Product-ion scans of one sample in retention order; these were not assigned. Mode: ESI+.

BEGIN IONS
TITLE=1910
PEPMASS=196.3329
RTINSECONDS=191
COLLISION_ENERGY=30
81.0700 81
84.0445 100
95.0857 78
END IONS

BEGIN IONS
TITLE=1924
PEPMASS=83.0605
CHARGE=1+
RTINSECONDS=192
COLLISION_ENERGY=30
56.0499 2
83.0605 100
END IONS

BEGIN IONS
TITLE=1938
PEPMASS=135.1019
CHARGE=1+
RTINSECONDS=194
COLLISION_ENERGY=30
52.4249 10
57.6199 12
73.0652 17
73.5843 13
101.1934 11
111.5985 11
135.1004 100
END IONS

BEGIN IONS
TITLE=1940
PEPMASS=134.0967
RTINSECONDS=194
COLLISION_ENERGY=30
51.5432 1
52.7644 1
134.0967 100
END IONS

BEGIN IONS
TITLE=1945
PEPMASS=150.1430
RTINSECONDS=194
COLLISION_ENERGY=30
60.0812 7
91.0693 100
150.1429 27
END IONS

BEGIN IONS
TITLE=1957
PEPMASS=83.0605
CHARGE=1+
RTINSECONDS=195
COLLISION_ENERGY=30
56.0499 2
83.0605 100
END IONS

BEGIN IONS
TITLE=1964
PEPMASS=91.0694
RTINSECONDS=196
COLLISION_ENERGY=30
51.6173 2
61.5022 2
67.6187 2
73.4278 2
79.1925 2
91.0694 100
END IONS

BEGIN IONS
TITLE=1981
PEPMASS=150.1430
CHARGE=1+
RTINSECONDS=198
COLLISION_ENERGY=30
60.0811 8
91.0693 100
150.1430 28
END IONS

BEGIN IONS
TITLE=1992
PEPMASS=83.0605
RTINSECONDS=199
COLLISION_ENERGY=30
56.0499 2
83.0605 100
END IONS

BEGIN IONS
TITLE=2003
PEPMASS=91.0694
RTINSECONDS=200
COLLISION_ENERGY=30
91.0694 100
END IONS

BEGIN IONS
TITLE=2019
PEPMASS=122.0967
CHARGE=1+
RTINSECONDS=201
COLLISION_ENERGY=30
107.0732 10
122.0967 100
END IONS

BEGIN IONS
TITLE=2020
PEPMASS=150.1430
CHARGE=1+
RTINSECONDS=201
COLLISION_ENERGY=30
60.0811 8
91.0693 100
150.1430 28
END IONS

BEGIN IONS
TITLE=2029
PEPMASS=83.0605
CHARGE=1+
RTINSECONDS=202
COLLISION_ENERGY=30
56.0498 2
83.0605 100
END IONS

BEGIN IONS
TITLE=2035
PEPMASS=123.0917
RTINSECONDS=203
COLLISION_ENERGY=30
82.0652 7
107.0735 16
108.0766 100
END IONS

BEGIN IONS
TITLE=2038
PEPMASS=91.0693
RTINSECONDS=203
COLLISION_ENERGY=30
51.5273 1
73.5317 1
81.5229 1
91.0693 100
END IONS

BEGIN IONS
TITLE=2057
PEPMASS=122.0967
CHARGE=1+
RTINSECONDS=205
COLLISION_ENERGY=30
107.0732 9
122.0967 100
END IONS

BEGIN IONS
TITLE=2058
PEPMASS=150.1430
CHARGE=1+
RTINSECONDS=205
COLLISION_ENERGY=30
60.0811 8
91.0694 100
150.1431 29
END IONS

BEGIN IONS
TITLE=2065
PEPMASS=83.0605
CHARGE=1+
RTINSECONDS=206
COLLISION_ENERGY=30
56.0499 2
83.0605 100
END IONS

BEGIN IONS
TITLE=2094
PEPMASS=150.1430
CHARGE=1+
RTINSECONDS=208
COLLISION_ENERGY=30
60.0811 8
91.0694 100
150.1430 27
END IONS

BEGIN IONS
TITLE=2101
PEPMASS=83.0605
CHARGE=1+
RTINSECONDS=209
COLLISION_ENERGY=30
56.0499 2
83.0605 100
END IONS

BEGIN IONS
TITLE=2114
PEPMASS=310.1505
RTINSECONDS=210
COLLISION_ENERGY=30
62.9609 51
264.1242 100
END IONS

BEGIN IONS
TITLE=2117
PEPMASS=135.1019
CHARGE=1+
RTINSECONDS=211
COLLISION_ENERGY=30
85.6741 92
97.0434 75
120.0689 100
END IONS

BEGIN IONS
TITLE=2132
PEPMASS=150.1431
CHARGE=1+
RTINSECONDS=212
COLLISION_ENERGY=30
60.0811 8
91.0693 100
150.1429 30
END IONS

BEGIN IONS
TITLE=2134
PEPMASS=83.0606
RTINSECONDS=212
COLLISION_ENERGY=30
56.0499 2
83.0605 100
END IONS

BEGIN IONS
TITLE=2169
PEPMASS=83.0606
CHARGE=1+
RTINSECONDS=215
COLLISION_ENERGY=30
56.0499 2
83.0605 100
END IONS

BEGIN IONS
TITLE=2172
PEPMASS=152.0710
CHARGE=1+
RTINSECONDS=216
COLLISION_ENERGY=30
110.0603 1
152.0709 100
END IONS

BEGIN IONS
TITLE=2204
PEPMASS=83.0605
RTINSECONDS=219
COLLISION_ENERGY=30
56.0498 2
83.0605 100
END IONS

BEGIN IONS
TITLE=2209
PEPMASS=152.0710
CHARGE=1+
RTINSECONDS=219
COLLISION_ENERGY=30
110.0608 1
152.0709 100
END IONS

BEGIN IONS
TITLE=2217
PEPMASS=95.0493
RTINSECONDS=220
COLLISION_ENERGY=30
67.0544 32
95.0493 100
END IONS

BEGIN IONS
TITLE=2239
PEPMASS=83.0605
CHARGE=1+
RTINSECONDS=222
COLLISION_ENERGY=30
56.0498 2
83.0605 100
END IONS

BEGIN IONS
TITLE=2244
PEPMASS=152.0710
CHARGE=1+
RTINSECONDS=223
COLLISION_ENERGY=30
110.0601 1
152.0710 100
END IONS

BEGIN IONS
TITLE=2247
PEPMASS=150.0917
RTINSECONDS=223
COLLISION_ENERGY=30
60.0810 1
91.0694 13
107.0732 14
150.0917 100
END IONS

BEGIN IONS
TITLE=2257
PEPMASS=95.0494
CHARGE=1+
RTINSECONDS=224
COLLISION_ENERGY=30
67.0544 62
95.0491 100
END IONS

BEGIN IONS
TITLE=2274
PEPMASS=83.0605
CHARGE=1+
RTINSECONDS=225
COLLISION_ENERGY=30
56.0499 2
83.0605 100
END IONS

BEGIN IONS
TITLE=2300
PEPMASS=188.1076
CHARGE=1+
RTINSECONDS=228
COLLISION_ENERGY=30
160.1124 1
188.1075 100
END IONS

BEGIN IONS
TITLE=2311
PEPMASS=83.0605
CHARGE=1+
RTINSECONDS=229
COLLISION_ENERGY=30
56.0499 2
83.0605 100
END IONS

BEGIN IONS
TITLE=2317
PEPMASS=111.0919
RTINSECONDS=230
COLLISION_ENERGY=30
70.0654 17
111.0919 100
END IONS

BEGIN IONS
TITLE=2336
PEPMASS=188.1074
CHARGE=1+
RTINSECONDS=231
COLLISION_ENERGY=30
188.0545 1
188.0755 1
188.1075 100
188.1395 1
188.1481 1
END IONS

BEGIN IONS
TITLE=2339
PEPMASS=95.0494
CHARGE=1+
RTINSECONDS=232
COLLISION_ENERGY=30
67.0546 50
95.0497 100
END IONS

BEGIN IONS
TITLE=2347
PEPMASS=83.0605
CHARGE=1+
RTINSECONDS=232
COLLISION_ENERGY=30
56.0499 2
83.0605 100
END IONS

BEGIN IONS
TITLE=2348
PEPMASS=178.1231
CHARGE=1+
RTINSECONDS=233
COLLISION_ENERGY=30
107.0736 1
178.1230 100
END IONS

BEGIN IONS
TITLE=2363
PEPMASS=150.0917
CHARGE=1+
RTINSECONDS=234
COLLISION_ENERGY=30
79.0552 1
91.0694 9
107.0732 14
150.0917 100
END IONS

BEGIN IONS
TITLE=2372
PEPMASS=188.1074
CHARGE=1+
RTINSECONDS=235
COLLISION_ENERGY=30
188.0668 1
188.1074 100
END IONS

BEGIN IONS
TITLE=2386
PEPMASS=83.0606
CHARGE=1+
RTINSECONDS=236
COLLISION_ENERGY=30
56.0499 2
83.0606 100
END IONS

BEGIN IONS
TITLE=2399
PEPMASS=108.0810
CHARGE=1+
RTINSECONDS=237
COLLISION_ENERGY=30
80.0497 43
108.0810 100
END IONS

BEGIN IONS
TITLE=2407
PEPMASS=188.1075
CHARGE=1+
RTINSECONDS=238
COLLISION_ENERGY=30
188.0681 1
188.0746 1
188.1075 100
188.1473 1
END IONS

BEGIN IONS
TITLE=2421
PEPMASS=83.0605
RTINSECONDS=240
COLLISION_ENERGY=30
56.0499 2
83.0605 100
END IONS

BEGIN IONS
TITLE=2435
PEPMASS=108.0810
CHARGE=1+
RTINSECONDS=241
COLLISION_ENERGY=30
80.0496 47
108.0810 100
END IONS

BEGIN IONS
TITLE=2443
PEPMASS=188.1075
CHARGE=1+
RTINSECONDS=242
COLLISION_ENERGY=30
188.0688 1
188.0743 1
188.1074 100
END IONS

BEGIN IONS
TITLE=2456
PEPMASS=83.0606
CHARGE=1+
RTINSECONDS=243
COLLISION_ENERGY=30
56.0499 2
83.0605 100
END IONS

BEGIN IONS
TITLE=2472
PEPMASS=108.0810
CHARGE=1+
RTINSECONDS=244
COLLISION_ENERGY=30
80.0496 43
108.0810 100
END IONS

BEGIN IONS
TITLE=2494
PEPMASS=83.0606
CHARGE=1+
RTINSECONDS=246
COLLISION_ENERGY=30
56.0499 2
83.0605 100
END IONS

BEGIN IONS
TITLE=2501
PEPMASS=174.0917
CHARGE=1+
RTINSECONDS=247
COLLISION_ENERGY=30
146.0970 2
174.0918 100
END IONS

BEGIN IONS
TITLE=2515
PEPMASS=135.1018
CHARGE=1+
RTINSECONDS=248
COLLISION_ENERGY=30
54.6794 47
72.8922 50
73.0650 100
74.7509 52
END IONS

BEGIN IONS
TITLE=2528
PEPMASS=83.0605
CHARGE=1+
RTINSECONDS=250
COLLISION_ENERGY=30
56.0499 2
83.0606 100
END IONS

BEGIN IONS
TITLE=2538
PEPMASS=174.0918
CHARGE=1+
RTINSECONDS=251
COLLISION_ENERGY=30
146.0973 2
174.0918 100
END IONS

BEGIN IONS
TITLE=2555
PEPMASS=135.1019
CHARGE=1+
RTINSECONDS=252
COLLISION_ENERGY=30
83.9906 66
94.0651 100
125.9601 66
END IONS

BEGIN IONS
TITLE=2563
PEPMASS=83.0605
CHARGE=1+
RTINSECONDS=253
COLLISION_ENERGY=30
56.0499 2
83.0605 100
END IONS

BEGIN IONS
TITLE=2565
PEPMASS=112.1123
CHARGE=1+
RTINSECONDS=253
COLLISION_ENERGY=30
58.0655 100
112.1124 47
END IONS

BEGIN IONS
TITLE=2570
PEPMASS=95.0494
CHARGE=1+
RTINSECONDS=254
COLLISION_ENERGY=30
67.0545 46
95.0495 100
END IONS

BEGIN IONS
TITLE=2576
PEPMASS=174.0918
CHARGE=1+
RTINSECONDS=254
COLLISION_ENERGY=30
146.0968 3
174.0918 100
END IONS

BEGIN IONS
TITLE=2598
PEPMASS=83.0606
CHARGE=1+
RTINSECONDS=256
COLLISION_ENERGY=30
56.0499 2
83.0605 100
END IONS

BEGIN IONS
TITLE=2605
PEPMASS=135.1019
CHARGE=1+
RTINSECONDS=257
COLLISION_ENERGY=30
52.0213 64
53.2536 64
73.0647 100
75.1897 77
82.4749 72
108.3772 80
111.2968 69
END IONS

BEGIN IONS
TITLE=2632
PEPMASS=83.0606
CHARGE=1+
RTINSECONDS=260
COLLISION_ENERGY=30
56.0499 2
83.0605 100
END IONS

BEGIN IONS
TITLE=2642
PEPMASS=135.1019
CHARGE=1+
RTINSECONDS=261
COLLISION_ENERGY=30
73.0653 100
84.8892 61
125.0711 79
126.9201 59
END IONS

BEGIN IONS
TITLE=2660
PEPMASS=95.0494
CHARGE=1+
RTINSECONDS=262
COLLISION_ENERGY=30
67.0543 52
95.0493 100
END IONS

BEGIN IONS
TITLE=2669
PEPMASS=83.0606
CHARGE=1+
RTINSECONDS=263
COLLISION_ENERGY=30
56.0498 2
83.0605 100
END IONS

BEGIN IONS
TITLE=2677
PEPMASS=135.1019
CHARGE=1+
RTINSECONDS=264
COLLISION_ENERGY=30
52.9868 84
54.7635 71
59.7187 69
65.3070 65
73.0646 100
132.5905 74
END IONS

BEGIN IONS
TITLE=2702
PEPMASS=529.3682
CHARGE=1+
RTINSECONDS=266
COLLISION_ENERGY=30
126.0220 31
175.1664 3
304.1635 3
310.1212 3
323.2731 4
341.2844 14
448.4810 4
466.2996 100
473.5194 3
529.3668 22
END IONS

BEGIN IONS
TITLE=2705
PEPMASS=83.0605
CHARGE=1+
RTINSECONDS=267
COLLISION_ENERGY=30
56.0499 2
83.0606 100
END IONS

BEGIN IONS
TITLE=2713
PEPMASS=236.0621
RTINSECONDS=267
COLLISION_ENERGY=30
59.0133 1
141.0007 3
177.1376 1
179.0281 7
193.0438 3
194.0515 19
195.0351 3
219.0482 11
221.0386 7
236.0621 100
END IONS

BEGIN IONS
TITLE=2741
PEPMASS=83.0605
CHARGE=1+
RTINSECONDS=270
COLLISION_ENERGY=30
56.0499 2
83.0605 100
END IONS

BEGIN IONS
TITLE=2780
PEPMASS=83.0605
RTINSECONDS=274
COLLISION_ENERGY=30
56.0499 2
83.0605 100
END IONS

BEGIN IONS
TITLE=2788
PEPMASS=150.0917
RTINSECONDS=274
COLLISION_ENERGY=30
91.0691 1
150.0917 100
END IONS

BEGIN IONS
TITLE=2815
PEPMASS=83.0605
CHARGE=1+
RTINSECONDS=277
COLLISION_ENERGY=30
56.0499 2
83.0605 100
END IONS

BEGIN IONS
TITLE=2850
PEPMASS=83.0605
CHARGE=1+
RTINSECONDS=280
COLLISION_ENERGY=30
56.0499 2
83.0605 100
END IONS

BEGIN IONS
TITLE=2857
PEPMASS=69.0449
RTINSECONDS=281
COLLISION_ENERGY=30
69.0449 100
END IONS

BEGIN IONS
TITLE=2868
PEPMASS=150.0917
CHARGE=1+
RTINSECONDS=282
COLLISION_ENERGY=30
91.0693 1
150.0917 100
END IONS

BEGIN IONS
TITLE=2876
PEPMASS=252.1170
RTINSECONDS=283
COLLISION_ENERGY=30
132.0682 3
164.0360 10
165.0473 6
174.0790 5
198.9479 2
198.9662 3
205.0436 3
206.0469 39
207.0590 100
END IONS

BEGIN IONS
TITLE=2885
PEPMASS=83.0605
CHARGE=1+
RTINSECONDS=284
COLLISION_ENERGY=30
56.0499 3
83.0605 100
END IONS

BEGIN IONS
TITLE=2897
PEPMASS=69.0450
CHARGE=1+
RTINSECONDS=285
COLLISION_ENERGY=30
69.0449 100
END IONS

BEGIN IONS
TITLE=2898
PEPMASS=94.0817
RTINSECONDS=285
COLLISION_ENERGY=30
53.0390 88
67.0545 100
79.0418 73
END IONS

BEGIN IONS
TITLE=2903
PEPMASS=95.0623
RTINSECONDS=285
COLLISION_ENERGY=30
54.0423 66
68.0578 100
80.0450 61
END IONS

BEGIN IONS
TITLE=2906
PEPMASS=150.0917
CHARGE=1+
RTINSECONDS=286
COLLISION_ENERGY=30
150.0624 1
150.0917 100
150.1294 1
END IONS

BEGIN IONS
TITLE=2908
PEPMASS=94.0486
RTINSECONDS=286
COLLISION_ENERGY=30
53.0390 94
67.0544 100
79.0417 92
END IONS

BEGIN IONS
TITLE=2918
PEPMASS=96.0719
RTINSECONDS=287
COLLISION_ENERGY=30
96.0449 3
96.0720 100
END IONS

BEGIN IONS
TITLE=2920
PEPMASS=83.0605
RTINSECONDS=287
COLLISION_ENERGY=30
56.0499 2
83.0605 100
END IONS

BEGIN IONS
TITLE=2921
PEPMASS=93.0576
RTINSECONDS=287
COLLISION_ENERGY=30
65.0389 1
66.0466 10
67.0419 5
93.0575 100
END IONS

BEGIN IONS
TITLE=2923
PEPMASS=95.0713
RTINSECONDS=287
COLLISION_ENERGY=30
54.0424 1
68.0579 1
80.0451 1
95.0687 100
END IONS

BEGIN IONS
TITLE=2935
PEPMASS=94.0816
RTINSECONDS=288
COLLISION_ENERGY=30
53.0390 56
67.0545 100
79.0416 64
END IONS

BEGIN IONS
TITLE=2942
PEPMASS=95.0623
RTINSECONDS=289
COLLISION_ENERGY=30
54.0424 96
68.0579 96
80.0452 100
END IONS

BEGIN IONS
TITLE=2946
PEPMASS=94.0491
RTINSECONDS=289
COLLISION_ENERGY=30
53.0390 79
67.0545 100
79.0419 90
END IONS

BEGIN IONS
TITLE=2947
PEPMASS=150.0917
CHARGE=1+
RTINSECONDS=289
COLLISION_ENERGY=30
150.0555 1
150.0628 1
150.0918 100
150.1201 1
END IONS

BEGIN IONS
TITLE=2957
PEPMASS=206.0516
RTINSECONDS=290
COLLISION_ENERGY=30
163.0326 2
164.0407 35
165.0248 6
206.0514 100
END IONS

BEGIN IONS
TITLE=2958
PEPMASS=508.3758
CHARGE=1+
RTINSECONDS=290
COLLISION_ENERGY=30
59.0607 100
END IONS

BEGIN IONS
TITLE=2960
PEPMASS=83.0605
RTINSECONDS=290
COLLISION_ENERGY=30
56.0498 2
83.0605 100
END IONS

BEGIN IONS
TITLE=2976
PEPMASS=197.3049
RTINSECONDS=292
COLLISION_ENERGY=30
155.0860 100
182.1094 75
END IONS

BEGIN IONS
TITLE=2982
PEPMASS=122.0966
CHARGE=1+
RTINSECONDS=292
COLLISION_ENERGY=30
79.0544 1
122.0967 100
END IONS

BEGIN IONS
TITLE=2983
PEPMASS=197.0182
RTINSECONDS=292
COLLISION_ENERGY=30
155.0862 100
169.1016 57
182.1095 47
END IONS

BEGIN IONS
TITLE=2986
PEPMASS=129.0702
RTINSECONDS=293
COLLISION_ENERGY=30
57.1725 2
57.6115 2
72.1818 2
123.8244 2
129.0706 100
END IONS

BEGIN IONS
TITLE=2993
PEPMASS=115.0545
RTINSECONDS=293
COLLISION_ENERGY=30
115.0545 100
END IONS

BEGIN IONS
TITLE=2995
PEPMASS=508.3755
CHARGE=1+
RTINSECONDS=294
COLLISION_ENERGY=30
59.0607 100
END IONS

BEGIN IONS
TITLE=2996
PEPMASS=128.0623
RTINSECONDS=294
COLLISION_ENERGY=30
66.9359 1
101.0501 1
128.0623 100
END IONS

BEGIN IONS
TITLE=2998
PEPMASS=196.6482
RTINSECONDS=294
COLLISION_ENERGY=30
81.0700 75
84.0446 100
95.0860 89
END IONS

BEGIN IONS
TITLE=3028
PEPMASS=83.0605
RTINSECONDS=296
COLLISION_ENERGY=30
56.0499 2
83.0605 100
END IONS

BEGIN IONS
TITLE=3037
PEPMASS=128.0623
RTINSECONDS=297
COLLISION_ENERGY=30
51.9536 1
53.5817 1
96.6932 2
111.2033 1
128.0623 100
END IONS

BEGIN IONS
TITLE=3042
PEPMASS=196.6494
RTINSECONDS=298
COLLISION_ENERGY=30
81.0700 68
84.0447 100
95.0855 76
END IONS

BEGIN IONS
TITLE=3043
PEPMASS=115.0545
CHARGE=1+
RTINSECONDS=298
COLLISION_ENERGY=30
53.8290 2
58.4266 2
115.0546 100
END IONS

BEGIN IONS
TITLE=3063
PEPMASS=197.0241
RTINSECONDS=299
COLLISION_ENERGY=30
155.0864 100
169.1016 74
182.1086 77
END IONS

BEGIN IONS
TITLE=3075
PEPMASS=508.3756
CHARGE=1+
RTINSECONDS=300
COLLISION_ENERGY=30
59.0607 100
END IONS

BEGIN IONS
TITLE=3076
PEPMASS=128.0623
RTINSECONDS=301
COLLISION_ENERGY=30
79.7456 1
89.8383 1
118.1638 1
126.0582 1
128.0624 100
END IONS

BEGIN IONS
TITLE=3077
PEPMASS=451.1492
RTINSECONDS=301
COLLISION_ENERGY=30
76.0395 10
135.1173 3
158.0813 4
161.1335 3
215.1799 3
216.1838 5
322.2617 13
340.2728 21
415.3044 100
433.3147 4
END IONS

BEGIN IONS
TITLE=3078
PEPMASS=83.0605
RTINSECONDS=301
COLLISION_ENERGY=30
56.0499 2
83.0606 100
END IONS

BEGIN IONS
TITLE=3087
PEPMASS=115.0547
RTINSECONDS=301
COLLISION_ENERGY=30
53.9590 4
72.0808 9
115.0545 100
END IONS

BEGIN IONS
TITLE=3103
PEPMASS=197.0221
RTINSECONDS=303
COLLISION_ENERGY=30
81.0699 93
84.0446 89
95.0858 100
96.0891 85
END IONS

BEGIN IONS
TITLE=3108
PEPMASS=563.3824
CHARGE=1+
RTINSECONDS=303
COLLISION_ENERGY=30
114.0665 100
END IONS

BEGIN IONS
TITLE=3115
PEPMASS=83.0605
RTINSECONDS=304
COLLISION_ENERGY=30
56.0499 2
83.0606 100
END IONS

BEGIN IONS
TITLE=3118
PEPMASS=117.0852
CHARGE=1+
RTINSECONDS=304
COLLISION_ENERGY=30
75.0634 1
89.0903 10
107.1011 2
117.0853 100
END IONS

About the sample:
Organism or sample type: Homo sapiens
Mass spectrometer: Thermo Q Exactive Plus Orbitrap
This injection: material: jejunum lumen supernatant; time: time point 10; method: HILIC, positive mode; factor: Time point 10
Dataset: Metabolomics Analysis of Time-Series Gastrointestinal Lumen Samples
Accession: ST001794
